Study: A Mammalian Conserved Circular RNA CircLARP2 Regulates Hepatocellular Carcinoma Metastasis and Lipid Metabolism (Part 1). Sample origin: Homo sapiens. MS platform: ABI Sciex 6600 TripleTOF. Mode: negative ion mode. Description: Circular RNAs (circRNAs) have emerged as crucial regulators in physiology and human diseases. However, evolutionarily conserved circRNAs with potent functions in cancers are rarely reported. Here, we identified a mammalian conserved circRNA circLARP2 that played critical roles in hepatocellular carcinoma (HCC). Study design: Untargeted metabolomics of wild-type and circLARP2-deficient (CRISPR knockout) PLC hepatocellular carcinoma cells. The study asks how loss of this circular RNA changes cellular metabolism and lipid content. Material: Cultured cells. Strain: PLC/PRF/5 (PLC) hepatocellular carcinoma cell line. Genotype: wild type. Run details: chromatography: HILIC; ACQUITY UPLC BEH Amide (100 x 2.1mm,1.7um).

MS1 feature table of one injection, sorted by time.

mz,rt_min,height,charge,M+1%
627.032,5.35,1.6e3,-,-
141.583,5.35,1.3e3,-,-
212.086,5.35,1.1e3,-,-
691.996,5.35,1.1e3,-,-
658.005,5.36,7.9e3,-,-
895.032,5.36,3.7e3,-,-
217.031,5.36,3.6e3,-,-
455.011,5.36,2.6e3,-,-
809.023,5.36,2.4e3,-,-
772.999,5.36,2.2e3,-,-
850.025,5.36,2.2e3,-,-
99.009,5.36,2.0e3,-,-
320.992,5.36,1.7e3,-,-
701.022,5.36,1.7e3,-,-
1101.005,5.36,1.7e3,-,-
632.062,5.36,1.5e3,-,-
441.044,5.36,1.1e3,-,-
608.991,5.37,3.1e3,1,30
1002.545,5.37,2.8e3,-,-
943.998,5.37,2.0e3,-,-
651.018,5.37,1.6e3,-,-
979.020,5.37,1.4e3,-,-
897.015,5.37,1.3e3,-,-
608.093,5.37,1.3e3,-,-
1047.077,5.37,1.1e3,-,-
1182.979,5.37,1.1e3,-,-
1068.022,5.38,9.7e3,1,41
1150.027,5.38,6.8e3,-,-
291.006,5.38,4.5e3,-,-
362.981,5.38,3.7e3,-,-
463.014,5.38,2.6e3,-,-
428.020,5.38,1.4e3,-,-
1178.526,5.38,1.3e3,-,-
978.009,5.38,1.2e3,-,-
591.029,5.39,4.9e3,1,16
280.979,5.39,4.2e3,-,-
783.025,5.39,3.1e3,-,-
346.017,5.39,3.0e3,-,-
180.065,5.39,3.0e3,-,-
619.013,5.39,2.5e3,-,-
545.019,5.39,2.3e3,-,-
299.038,5.39,1.8e3,-,-
903.527,5.39,1.7e3,-,-
733.010,5.39,1.6e3,-,-
509.021,5.41,1.0e4,-,-
567.007,5.41,8.9e3,1,25
732.027,5.41,2.9e3,1,57
448.055,5.41,2.7e3,-,-
814.019,5.41,2.7e3,-,-
526.980,5.41,2.6e3,-,-
483.011,5.41,2.4e3,-,-
1084.071,5.41,2.3e3,-,-
821.507,5.41,1.8e3,-,-
673.023,5.41,1.6e3,-,-
1085.012,5.41,1.5e3,-,-
978.040,5.41,1.2e3,-,-
225.028,5.42,7.9e3,-,-
619.022,5.42,3.5e3,-,-
262.069,5.42,2.0e3,-,-
732.016,5.42,1.9e3,-,-
1078.990,5.42,1.8e3,-,-
1026.005,5.42,1.6e3,1,82
545.045,5.42,1.5e3,-,-
882.058,5.42,1.3e3,-,-
476.065,5.42,1.1e3,-,-
400.998,5.42,1.1e3,-,-
376.093,5.42,1.1e3,-,-
485.006,5.43,5.0e3,-,-
576.003,5.43,4.2e3,-,-
861.993,5.43,3.5e3,-,-
530.062,5.43,2.9e3,-,-
944.014,5.43,2.5e3,-,-
942.990,5.43,1.8e3,-,-
997.008,5.43,1.6e3,-,-
1026.037,5.43,1.5e3,-,-
1164.959,5.43,1.3e3,-,-
832.988,5.43,1.3e3,-,-
187.024,5.43,1.1e3,-,-
1172.975,5.44,6.7e3,-,-
780.006,5.44,4.6e3,-,-
860.995,5.44,3.1e3,-,-
650.005,5.44,2.6e3,1,51
537.014,5.44,2.5e3,1,43
493.984,5.44,2.5e3,-,-
381.010,5.44,2.2e3,-,-
1082.992,5.44,2.2e3,1,55
366.052,5.44,2.0e3,-,-
510.022,5.44,1.9e3,1,37
927.967,5.44,1.6e3,1,50
209.001,5.44,1.5e3,-,-
1038.005,5.44,1.4e3,-,-
814.032,5.44,1.2e3,-,-
99.007,5.45,6.5e3,-,-
181.012,5.45,6.5e3,-,-
1090.981,5.45,5.9e3,1,42
198.074,5.45,4.3e3,-,-
209.004,5.45,2.8e3,-,-
696.986,5.45,2.3e3,-,-
690.092,5.45,1.7e3,-,-
741.017,5.45,1.7e3,-,-
1059.030,5.45,1.7e3,-,-
732.987,5.45,1.6e3,-,-
1165.004,5.45,1.5e3,1,41
458.104,5.45,1.4e3,-,-
751.000,5.45,1.3e3,-,-
1008.973,5.46,5.9e3,1,28
304.068,5.46,4.6e3,-,-
836.975,5.46,3.8e3,1,27
154.995,5.46,2.7e3,-,-
526.995,5.46,2.4e3,-,-
1000.985,5.46,2.4e3,-,-
401.006,5.46,2.2e3,-,-
364.978,5.46,1.8e3,-,-
114.057,5.46,1.7e3,-,-
1106.955,5.46,1.4e3,-,-
697.999,5.46,1.3e3,-,-
1141.041,5.46,1.2e3,-,-
181.009,5.47,7.3e3,-,-
926.967,5.47,5.8e3,-,-
778.994,5.47,4.0e3,-,-
614.989,5.47,3.8e3,-,-
844.970,5.47,3.1e3,1,23
762.967,5.47,3.0e3,-,-
754.972,5.47,3.0e3,-,-
411.988,5.47,3.0e3,-,-
196.059,5.47,2.7e3,-,-
455.007,5.47,2.5e3,-,-
672.974,5.47,2.3e3,-,-
590.968,5.47,2.0e3,-,-
680.953,5.47,1.8e3,-,-
291.010,5.48,3.8e3,-,-
779.000,5.48,2.9e3,-,-
918.987,5.48,2.6e3,1,56
450.981,5.48,1.6e3,-,-
914.989,5.48,1.4e3,-,-
569.005,5.48,1.3e3,-,-
885.956,5.48,1.2e3,-,-
791.987,5.48,1.2e3,-,-
403.000,5.49,3.8e3,-,-
127.001,5.49,2.5e3,-,-
217.031,5.49,2.4e3,-,-
532.987,5.49,2.2e3,-,-
444.086,5.49,1.9e3,-,-
228.083,5.49,1.9e3,-,-
116.971,5.49,1.4e3,-,-
1114.943,5.49,1.3e3,-,-
756.978,5.49,1.1e3,-,-
246.980,5.50,5.1e3,-,-
299.002,5.50,2.9e3,-,-
230.049,5.50,1.7e3,-,-
368.972,5.50,1.2e3,-,-
458.063,5.51,5.9e3,-,-
263.095,5.51,2.6e3,-,-
138.020,5.51,1.3e3,-,-
217.005,5.53,4.4e3,-,-
61.018,5.53,4.0e3,-,-
557.099,5.53,2.2e3,-,-
323.016,5.53,2.0e3,-,-
826.452,5.53,1.2e3,-,-
527.085,5.54,7.0e3,-,-
375.005,5.54,5.2e3,-,-
257.112,5.54,1.9e3,-,-
108.013,5.54,1.3e3,-,-
246.058,5.55,9.9e3,-,-
219.041,5.55,7.7e3,-,-
433.062,5.55,5.6e3,-,-
685.206,5.55,4.4e3,-,-
464.146,5.55,3.8e3,-,-
173.016,5.55,2.7e3,-,-
210.037,5.55,2.5e3,-,-
198.451,5.55,2.3e3,-,-
353.114,5.55,2.2e3,-,-
182.042,5.55,2.0e3,-,-
291.095,5.55,1.9e3,-,-
627.157,5.55,1.7e3,-,-
63.962,5.55,1.2e3,-,-
397.129,5.55,1.2e3,-,-
128.034,5.56,9.9e3,-,-
434.118,5.56,6.9e3,-,-
239.062,5.56,4.3e3,-,-
113.024,5.56,4.2e3,-,-
261.057,5.56,4.0e3,-,-
243.095,5.56,4.0e3,-,-
78.958,5.56,2.7e3,-,-
245.044,5.56,1.4e3,-,-
303.064,5.56,1.2e3,-,-
181.070,5.57,7.6e3,-,-
330.130,5.57,4.5e3,-,-
257.064,5.57,2.3e3,-,-
159.029,5.57,2.1e3,-,-
177.040,5.57,1.4e3,-,-
558.144,5.57,1.3e3,-,-
446.052,5.57,1.3e3,-,-
376.073,5.57,1.1e3,-,-
143.035,5.57,1.1e3,-,-
331.126,5.57,1.1e3,-,-
223.081,5.58,8.9e3,-,-
328.125,5.58,6.2e3,-,-
258.071,5.58,5.9e3,-,-
517.104,5.58,4.2e3,-,-
